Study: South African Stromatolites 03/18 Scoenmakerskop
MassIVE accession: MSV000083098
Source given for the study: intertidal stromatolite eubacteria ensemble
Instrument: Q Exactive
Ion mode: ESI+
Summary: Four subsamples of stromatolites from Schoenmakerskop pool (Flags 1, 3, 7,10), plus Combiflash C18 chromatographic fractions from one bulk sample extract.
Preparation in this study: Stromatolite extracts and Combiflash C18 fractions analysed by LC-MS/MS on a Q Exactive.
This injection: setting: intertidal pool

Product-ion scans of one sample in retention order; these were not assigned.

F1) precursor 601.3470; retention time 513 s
Ion m/z               Relative intensity
135.0440              6
161.0600              5
161.0965              9
189.0548              100
215.1068              4
256.1103              5
295.0972              5
321.1479              17
601.3475              30

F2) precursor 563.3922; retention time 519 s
Ion m/z               Relative intensity
81.0702               2
133.0657              2
181.1145              2
251.1257              20
307.1518              4
313.2749              7
327.3861              2
427.3178              10
522.3297              17
563.3936              100

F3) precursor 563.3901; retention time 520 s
Ion m/z               Relative intensity
91.9061               5
93.9985               3
131.1211              3
183.8710              3
251.1259              14
285.3372              3
296.2655              4
313.2737              11
356.4176              3
391.2621              4
408.3065              4
411.9543              4
427.3160              32
501.1433              4
522.3292              32
563.3925              100

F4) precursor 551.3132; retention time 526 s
Ion m/z               Relative intensity
95.0855               2
120.9059              1
189.0900              1
209.1156              2
241.1412              3
297.1667              2
339.9234              2
381.9131              2
407.1748              2
551.3132              100

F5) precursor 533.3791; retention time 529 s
Ion m/z               Relative intensity
81.0700               4
98.0668               2
195.0999              3
223.1318              5
279.1558              4
294.8013              3
492.3546              10
497.3970              19
533.3809              100

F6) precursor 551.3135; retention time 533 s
Ion m/z               Relative intensity
80.9025               2
91.9039               3
119.0859              2
141.0161              4
325.1992              5
367.2087              4
551.3135              100

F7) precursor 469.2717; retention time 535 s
Ion m/z               Relative intensity
209.0211              100
469.2713              38

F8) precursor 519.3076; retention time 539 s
Ion m/z               Relative intensity
79.0496               1
90.9646               2
253.0475              33
289.2510              2
358.9317              2
480.0425              2
519.3084              100

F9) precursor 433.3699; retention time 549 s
Ion m/z               Relative intensity
100.0095              5
141.9514              6
166.8354              5
242.3057              5
288.0992              6
331.2192              6
433.3742              100

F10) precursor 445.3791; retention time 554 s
Ion m/z               Relative intensity
81.0700               26
83.0857               30
93.0701               13
95.0856               35
97.1012               13
107.0853              15
109.1014              22
111.1165              12
121.1006              14
135.0805              14
137.0213              14
139.0751              16
165.0915              27
175.1488              13
198.1040              33
213.1275              37
263.9618              14
427.3546              19
445.3730              100

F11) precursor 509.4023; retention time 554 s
Ion m/z               Relative intensity
445.4024              100

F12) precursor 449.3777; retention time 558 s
Ion m/z               Relative intensity
81.0701               88
85.0651               42
93.0700               62
95.0856               92
105.0701              53
107.0856              65
109.1014              54
119.0857              60
121.1014              62
123.1170              22
133.1013              47
135.1170              39
145.1016              27
147.1168              34
149.1326              51
159.1171              42
161.1328              37
163.1483              30
173.1329              34
175.1482              21
187.1487              18
189.1647              36
199.1487              22
201.1634              17
203.1799              23
215.1796              20
431.3683              29
449.3818              100

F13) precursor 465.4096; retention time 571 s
Ion m/z               Relative intensity
81.0701               99
93.0700               39
95.0856               100
105.0701              25
107.0856              57
109.1014              79
119.0857              38
121.1013              76
123.1170              39
133.1013              41
135.1168              42
137.1326              26
145.1012              27
147.1172              41
149.1326              42
159.1173              31
161.1328              50
163.1484              38
173.1326              49
175.1484              31
177.1638              23
187.1483              40
189.1638              28
201.1641              29
203.1796              27
215.1802              28
229.1948              27
465.4127              68

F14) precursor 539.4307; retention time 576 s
Ion m/z               Relative intensity
91.9059               6
107.1236              5
160.1222              4
463.4119              20
539.4385              100

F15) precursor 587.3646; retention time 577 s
Ion m/z               Relative intensity
94.0741               12
109.1012              12
135.0017              13
140.8988              13
277.0184              13
309.8054              12
328.2980              12
422.7186              14
587.3700              100

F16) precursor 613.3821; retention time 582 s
Ion m/z               Relative intensity
75.0443               8
81.0701               7
95.0855               15
107.0852              10
109.1014              9
110.1067              5
119.0854              12
121.1012              7
123.1171              5
131.0853              5
135.1162              5
147.1168              7
157.1019              5
159.1174              7
160.2080              6
481.9078              6
572.9646              6
573.9929              6
613.3746              100

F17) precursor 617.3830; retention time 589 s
Ion m/z               Relative intensity
99.0462               32
107.0854              48
111.1170              100
119.0855              34
123.1172              52
198.9629              38
257.8101              37
372.8166              38
481.3600              46

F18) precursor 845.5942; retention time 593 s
Ion m/z               Relative intensity
119.0317              4
421.2396              12
493.2596              14
494.2673              9
566.2921              25
567.2972              100
845.5942              85

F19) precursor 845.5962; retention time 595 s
Ion m/z               Relative intensity
421.2369              19
443.8823              4
479.2466              7
493.2600              9
494.2683              10
566.2894              21
567.2971              100
724.2961              4
845.5944              89

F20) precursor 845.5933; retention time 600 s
Ion m/z               Relative intensity
421.2378              12
449.2713              4
493.2573              5
494.2688              11
566.2876              20
567.2966              100
845.5948              75

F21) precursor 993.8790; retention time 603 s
Ion m/z               Relative intensity
91.9054               5
203.0684              13
469.3667              53
547.4220              6
547.5066              100

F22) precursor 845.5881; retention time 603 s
Ion m/z               Relative intensity
421.2399              12
479.2425              5
493.2608              7
494.2676              11
566.2882              17
567.2977              100
845.5954              69

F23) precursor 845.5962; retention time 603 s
Ion m/z               Relative intensity
91.9052               6
421.2409              14
479.2460              7
493.2584              7
494.2674              10
566.2901              20
567.2963              100
845.5950              70

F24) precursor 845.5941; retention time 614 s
Ion m/z               Relative intensity
421.2389              13
479.2431              7
493.2598              8
494.2648              10
566.2891              21
567.2968              100
845.5922              77

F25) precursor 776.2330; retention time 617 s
Ion m/z               Relative intensity
91.0575               65
114.0735              5
149.0451              9
167.0557              28
223.0637              31
225.0433              25
227.0226              6
239.0953              6
268.9792              8
281.0514              10
285.0100              64
297.0837              7
299.0278              5
299.0620              92
303.0201              7
342.9984              8
355.0263              5
355.0703              100
358.9865              5
359.0289              67
371.1010              30
373.0809              11
429.0889              29
445.1208              6

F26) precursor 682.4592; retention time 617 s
Ion m/z               Relative intensity
367.1095              7
383.1411              6
423.1726              18
439.2044              7
479.2351              34
497.2455              17
535.2975              41
553.3086              13
591.3602              77
609.3707              13
647.4230              100
665.4338              9

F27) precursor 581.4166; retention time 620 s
Ion m/z               Relative intensity
81.0700               6
95.0857               11
104.0065              4
105.0699              7
107.0856              7
109.1012              7
119.0859              11
121.1012              9
123.1166              6
131.0863              6
133.1015              6
143.0859              4
145.1003              5
151.1118              6
156.9768              5
159.1172              5
175.1938              5
185.1332              5
209.0729              5
263.9583              7
280.2608              5
371.7701              5
581.4156              100

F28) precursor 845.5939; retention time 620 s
Ion m/z               Relative intensity
421.2394              9
479.2421              6
493.2612              6
494.2684              9
566.2854              23
567.2974              100
845.5949              82

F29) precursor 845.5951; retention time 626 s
Ion m/z               Relative intensity
91.9054               5
407.2245              5
421.2393              15
449.2705              7
479.2441              6
493.2597              11
494.2692              9
566.2873              20
567.2968              100
845.5942              76

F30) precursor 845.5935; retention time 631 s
Ion m/z               Relative intensity
91.9040               5
421.2383              11
479.2438              7
493.2564              10
494.2681              12
507.2714              5
566.2916              17
567.2106              7
567.2968              100
845.5933              77

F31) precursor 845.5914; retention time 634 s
Ion m/z               Relative intensity
421.2383              14
493.2574              12
494.2672              12
510.7739              4
566.2880              20
567.2968              100
683.7413              4
709.9606              4
845.5938              85

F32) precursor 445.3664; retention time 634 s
Ion m/z               Relative intensity
81.0700               33
83.0494               32
83.0856               19
93.0697               10
95.0856               25
97.1013               22
109.1013              21
111.1167              10
121.0651              23
123.0806              11
127.0754              14
135.0808              10
137.0597              10
137.0962              16
139.0756              40
153.0918              12
165.0912              23
171.1169              18
175.1490              9
179.1062              10
181.0865              30
189.1273              14
195.1003              10
202.0990              11
237.1494              11
249.1490              10
427.3578              15
445.3648              100

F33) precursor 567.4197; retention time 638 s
Ion m/z               Relative intensity
81.0700               42
93.0699               25
95.0856               90
105.0701              34
107.0855              45
109.1013              59
119.0856              72
121.1013              64
123.1170              51
133.1011              78
135.1170              20
137.1325              32
145.1011              32
147.1169              33
159.1170              18
161.1326              22
173.1329              23
175.1485              47
177.1637              35
185.0965              65
187.1478              28
189.1639              63
199.1119              21
209.1331              20
359.2393              23
365.2491              26
549.4094              29
567.4168              100

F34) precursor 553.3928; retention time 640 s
Ion m/z               Relative intensity
225.1113              9
226.1152              4
313.1814              20
517.4231              100
553.3946              56

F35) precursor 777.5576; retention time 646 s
Ion m/z               Relative intensity
91.9048               67
180.8576              37
202.8662              39
309.1675              99
323.1836              100
477.3506              61
557.7941              44
593.3663              56
641.4750              74
671.1073              53
686.4775              50

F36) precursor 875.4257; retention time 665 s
Ion m/z               Relative intensity
77.8788               5
93.0697               11
95.0855               8
96.0903               6
99.9290               7
101.0236              8
107.0857              11
109.1018              10
121.1016              8
141.0159              15
163.1481              10
339.1347              9
357.1446              20
457.1583              11
659.2887              7
673.2885              8
875.4214              100

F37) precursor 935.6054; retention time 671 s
Ion m/z               Relative intensity
167.0680              12
235.1304              9
253.1422              4
291.2296              24
417.2974              37
435.3085              51
461.2912              3
479.2955              2
565.3745              2
661.4687              3
747.5384              6
873.6087              4
891.6184              6
917.6000              3
935.6061              100

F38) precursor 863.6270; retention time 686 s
Ion m/z               Relative intensity
81.0701               12
83.0857               8
93.0699               9
95.0497               5
95.0855               11
97.1012               12
107.0856              13
109.1014              10
111.1172              6
121.1006              6
123.1169              7
135.1162              9
141.0155              8
197.0820              7
210.9055              5
325.2001              6
381.2265              11
396.8390              6
425.2169              11
439.2339              8
623.4122              13
863.6215              100

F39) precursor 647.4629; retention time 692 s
Ion m/z               Relative intensity
85.9067               2
91.9035               2
147.1156              1
249.7359              1
381.1678              15
585.4583              2
629.4547              16
647.4630              100

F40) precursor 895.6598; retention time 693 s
Ion m/z               Relative intensity
91.9044               3
93.0698               3
95.0858               5
137.0600              7
231.1749              3
277.1795              4
295.1906              3
342.2100              2
349.1987              58
444.0527              3
484.4222              2
641.4387              31
681.6110              2
807.7884              3
817.2249              3
895.6635              100

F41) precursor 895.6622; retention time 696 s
Ion m/z               Relative intensity
81.0701               3
95.0856               3
121.1011              3
137.0599              5
277.1809              4
331.1892              3
349.1989              60
389.2310              3
641.4396              32
895.6630              100

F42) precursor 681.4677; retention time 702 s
Ion m/z               Relative intensity
90.9768               7
439.2049              6
440.2057              10
495.2671              7
496.2689              20
552.3325              10
608.3944              10
613.4809              100
664.4611              8

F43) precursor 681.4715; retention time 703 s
Ion m/z               Relative intensity
90.9767               5
383.1407              7
384.1440              9
439.2039              13
440.2066              18
495.2669              18
496.2694              39
551.3291              6
552.3323              22
608.3945              26
613.4805              100
664.4573              18

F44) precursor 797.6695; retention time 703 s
Ion m/z               Relative intensity
81.0701               7
83.0860               5
91.9048               6
93.0700               6
95.0856               14
97.1013               5
121.1013              7
129.1569              4
135.1175              5
149.1335              4
176.0973              4
269.2969              4
521.4564              11
543.4380              8
547.4730              6
569.4590              7
733.9696              4
797.6690              100

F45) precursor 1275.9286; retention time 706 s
Ion m/z               Relative intensity
337.9767              5
478.3900              4
613.4784              45
614.4839              30
685.4355              78
686.4384              100

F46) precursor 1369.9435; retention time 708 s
Ion m/z               Relative intensity
327.0787              6
383.1406              25
384.1460              6
439.2034              56
440.2068              21
495.2663              100
496.2696              54
551.3278              51
552.3326              33
607.3914              52
608.3958              44
663.4543              77
664.4578              66

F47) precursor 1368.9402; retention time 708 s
Ion m/z               Relative intensity
327.0782              6
383.1420              13
439.2036              50
495.2661              100
551.3291              58
607.3920              60
663.4545              86

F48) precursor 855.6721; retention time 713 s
Ion m/z               Relative intensity
91.9044               5
153.1818              3
201.1649              3
291.1949              11
293.2109              3
392.7114              3
418.1943              3
565.0640              3
585.4504              10
587.4684              9
599.4241              14
627.4573              3
855.6717              100

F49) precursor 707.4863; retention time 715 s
Ion m/z               Relative intensity
90.9766               4
439.2048              4
440.2064              5
495.2670              8
496.2692              10
552.3292              10
608.3929              11
639.4957              100
664.4545              9

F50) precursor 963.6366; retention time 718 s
Ion m/z               Relative intensity
91.9048               4
167.0681              16
205.2307              2
235.1311              9
253.1418              6
291.2293              14
319.2613              14
417.2979              24
435.3080              31
445.3293              23
463.3393              29
507.3259              3
516.6697              2
550.9887              2
689.4996              3
775.5617              10
901.6321              5
919.6405              8
945.6305              3
963.6376              100

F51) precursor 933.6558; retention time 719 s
Ion m/z               Relative intensity
89.8687               4
94.1211               4
257.0802              10
272.1019              6
363.1517              5
367.9339              5
399.3952              5
409.1996              43
444.4780              5
460.7075              5
477.2601              9
509.2861              7
559.3412              10
577.3522              8
629.3816              13
681.4496              6
765.4977              6
915.6509              36
933.6580              100
